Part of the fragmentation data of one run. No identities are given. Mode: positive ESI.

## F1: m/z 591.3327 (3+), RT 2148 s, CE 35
520.8309 999
700.4448 578
521.4348 422
764.6975 389
570.6270 386
701.0631 348
627.0718 278
510.1938 233
732.4464 206
733.5385 110
562.8607 106
765.5513 103
559.3498 100
562.1951 100

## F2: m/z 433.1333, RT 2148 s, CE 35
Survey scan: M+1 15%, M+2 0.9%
126.8909 999
127.9936 331
289.9760 232
308.0676 198
145.0406 176
306.9803 164
288.8549 140
270.9641 108
271.9973 101
415.4032 73
398.1106 70
145.9292 67
397.0951 45
233.2076 40

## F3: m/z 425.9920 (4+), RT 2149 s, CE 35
485.5439 999
352.9174 335
324.0521 268
366.8506 247
436.7458 66
486.4200 61
535.1074 58
732.4257 37
415.4196 24
733.4754 24
437.3898 22
259.7812 20
353.9422 20

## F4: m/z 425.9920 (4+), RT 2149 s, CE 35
485.5222 999
366.9324 255
324.0597 240
352.7940 235
353.4516 117
486.4449 82
436.9061 70
535.0969 50
732.4803 42
536.0238 27
415.5196 21
476.6455 20

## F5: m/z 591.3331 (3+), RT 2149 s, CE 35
521.0472 999
700.6646 519
627.0512 316
764.7473 265
510.3705 256
570.6246 188
732.4976 146
701.5905 137
522.0460 111
562.4072 89
1040.6963 86
633.4382 64
733.5377 59
765.6207 58

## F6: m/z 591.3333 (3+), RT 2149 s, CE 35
521.0232 999
700.6173 583
764.7365 285
627.1198 205
570.3835 136
732.4847 126
510.1725 115
562.9322 85
1040.6736 84
571.0742 61
1041.6332 58
559.2896 56
701.4184 50
733.5906 46

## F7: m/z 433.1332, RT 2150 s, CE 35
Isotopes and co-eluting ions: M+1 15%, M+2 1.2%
126.9155 999
288.9641 213
127.8668 178
162.9464 150
289.8960 111
307.0674 107
270.8064 106
307.9912 72
272.0221 46
397.1756 44
416.3975 37
146.1196 27
398.3947 20
415.3705 20

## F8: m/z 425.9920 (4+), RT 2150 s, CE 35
485.5210 999
352.9655 352
324.0665 281
366.9153 275
486.4701 87
437.0051 84
732.4702 53
535.6382 37
534.8755 24
344.5392 24
476.4736 20

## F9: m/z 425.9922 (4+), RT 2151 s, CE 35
485.4947 999
324.0706 291
366.9138 263
352.7448 253
436.9331 113
353.4955 111
486.4438 64
732.5204 47
534.8505 39
415.2632 31
535.6323 31
344.3401 22
330.5510 22
317.9061 22

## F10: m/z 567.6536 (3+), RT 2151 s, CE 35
485.5198 999
665.1073 430
732.4036 192
729.0006 184
486.5611 154
535.0684 152
729.6354 141
591.6198 114
969.6697 87
538.9183 82
733.5595 69
872.5874 65
520.4692 54
802.8621 50

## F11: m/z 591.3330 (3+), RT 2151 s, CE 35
521.0329 999
700.6099 564
627.1004 186
765.1959 172
570.5267 171
510.2426 145
764.4880 142
701.5776 114
732.4337 113
562.7874 104
522.0159 96
1040.5865 60
733.5845 54
838.3032 45

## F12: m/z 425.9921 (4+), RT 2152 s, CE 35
485.5643 999
352.9850 321
324.0836 240
366.9421 210
486.5225 79
436.7442 58
535.1514 49
437.4884 40
732.4557 37
535.9128 30

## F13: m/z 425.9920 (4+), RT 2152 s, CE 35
485.5338 999
352.9364 346
324.0518 268
367.0059 202
437.0380 63
732.4908 58
486.4920 57
534.9557 42
535.6517 39
415.4820 21

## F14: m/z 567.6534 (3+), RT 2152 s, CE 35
485.4895 999
729.2734 375
664.9572 363
732.4319 229
665.5672 187
534.9919 166
591.5009 142
486.5641 116
969.5703 109
535.6461 95
733.4122 86
872.5760 81
538.9589 56
373.2984 47

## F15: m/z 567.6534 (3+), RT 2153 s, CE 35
485.5373 999
665.1461 480
729.2494 339
732.4661 201
486.5289 186
535.1481 150
733.5527 107
538.8510 75
730.2811 73
970.7072 72
591.6104 69
592.3018 66
666.2733 65
969.6387 63

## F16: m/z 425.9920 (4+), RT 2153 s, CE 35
485.5628 999
352.9573 327
324.0419 187
366.7412 180
486.4882 106
367.4636 85
437.0973 64
535.2039 58
732.5252 45
324.8372 29
476.5479 24
353.9734 24
535.9485 20

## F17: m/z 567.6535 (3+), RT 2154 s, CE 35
485.5400 999
665.6282 252
664.8812 242
729.6481 230
732.5672 207
534.8599 180
728.9321 158
486.5536 92
591.4265 74
969.6391 70
538.9265 60
872.6284 59
733.5433 59
535.4722 56

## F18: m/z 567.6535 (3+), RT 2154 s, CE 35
485.5181 999
665.1639 434
729.2274 286
486.5040 223
732.3891 157
535.0567 145
591.6651 117
733.5273 87
969.6481 81
538.8925 55
666.2714 54
476.5720 53
730.2368 48
970.6498 47

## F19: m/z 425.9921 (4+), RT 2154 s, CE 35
485.5346 999
352.7938 268
324.1333 261
366.8722 249
486.4518 123
353.4871 112
436.9782 82
732.4110 49
367.8627 29
415.2821 25
733.4165 24
534.7483 23
535.4150 23

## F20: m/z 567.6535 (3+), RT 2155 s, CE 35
485.5338 999
665.1578 450
729.2552 244
591.6583 214
535.0480 196
732.4760 187
486.6096 177
666.1182 122
733.4525 95
969.4946 90
538.8665 81
730.1931 71
592.4352 68
872.5425 63

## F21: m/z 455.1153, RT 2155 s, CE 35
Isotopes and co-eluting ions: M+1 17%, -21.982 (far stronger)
329.2190 999
395.2307 654
393.2266 653
311.1938 177
437.2083 118
353.2034 116
267.1752 116
185.0591 75
436.2294 32

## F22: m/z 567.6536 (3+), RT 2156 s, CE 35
485.5576 999
665.2054 472
732.4424 201
535.0776 186
729.0245 174
591.5766 150
486.5928 148
729.6690 125
539.0002 101
733.4951 87
969.4883 85
872.5444 55
666.1223 54
520.4285 51

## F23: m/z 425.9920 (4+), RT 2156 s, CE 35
485.5514 999
352.9537 310
366.9666 227
324.1102 222
486.5507 94
436.9986 72
535.1634 62
732.4767 54
733.4988 25

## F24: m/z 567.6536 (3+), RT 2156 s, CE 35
485.5355 999
665.1467 535
729.2621 354
486.6009 298
732.4560 204
535.0610 199
733.4488 110
666.0778 99
535.9838 98
538.8487 97
591.4237 94
969.5645 85
872.5551 69
730.2459 64

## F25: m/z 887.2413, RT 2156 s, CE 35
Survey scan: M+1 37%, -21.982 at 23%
732.5850 999
733.4771 321
838.0208 290
869.5056 220
845.5427 178
867.0695 171
841.5577 167
863.2994 166
821.5237 165
850.1242 160
874.2538 160
867.8622 154
865.0668 144
878.1962 143

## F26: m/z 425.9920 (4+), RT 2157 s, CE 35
485.5805 999
352.9627 357
366.9149 322
324.0960 263
486.5080 135
437.0583 83
535.1751 72
732.4760 47
354.0074 38
415.4739 25
367.8253 21
401.4854 20
476.6443 20

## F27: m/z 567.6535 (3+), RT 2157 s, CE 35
485.5380 999
665.0982 409
729.2398 311
486.5197 215
732.4136 209
534.8805 119
733.4713 102
535.5874 94
969.6025 92
666.1190 65
730.1930 64
520.3939 56
872.6271 56
591.3442 51

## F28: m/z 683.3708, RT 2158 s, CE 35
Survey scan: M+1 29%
454.2445 999
568.3157 868
551.3174 483
455.2490 343
569.3530 332
550.3367 252
552.3727 184
436.1984 161
666.4280 82
426.2327 64
409.2106 56
437.2289 53
337.1170 49
539.2967 49

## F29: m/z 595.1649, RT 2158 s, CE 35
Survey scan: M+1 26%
271.1617 999
433.1432 695
432.5035 51
586.2642 31
539.9713 29
585.0800 21

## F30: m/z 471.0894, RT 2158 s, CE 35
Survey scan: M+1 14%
356.2133 999
227.1796 486
369.1158 243
452.5098 127
187.1801 117
411.1251 104
244.9848 99
453.3171 81
345.1602 68
462.7143 68
409.1320 61
328.3922 55
409.9940 51
209.1374 50

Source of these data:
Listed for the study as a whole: food metagenome, blank sample
Acquired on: LTQ-FT (Thermo Fisher Scientific)
Sample: food: Tofu; organism: food metagenome
Title: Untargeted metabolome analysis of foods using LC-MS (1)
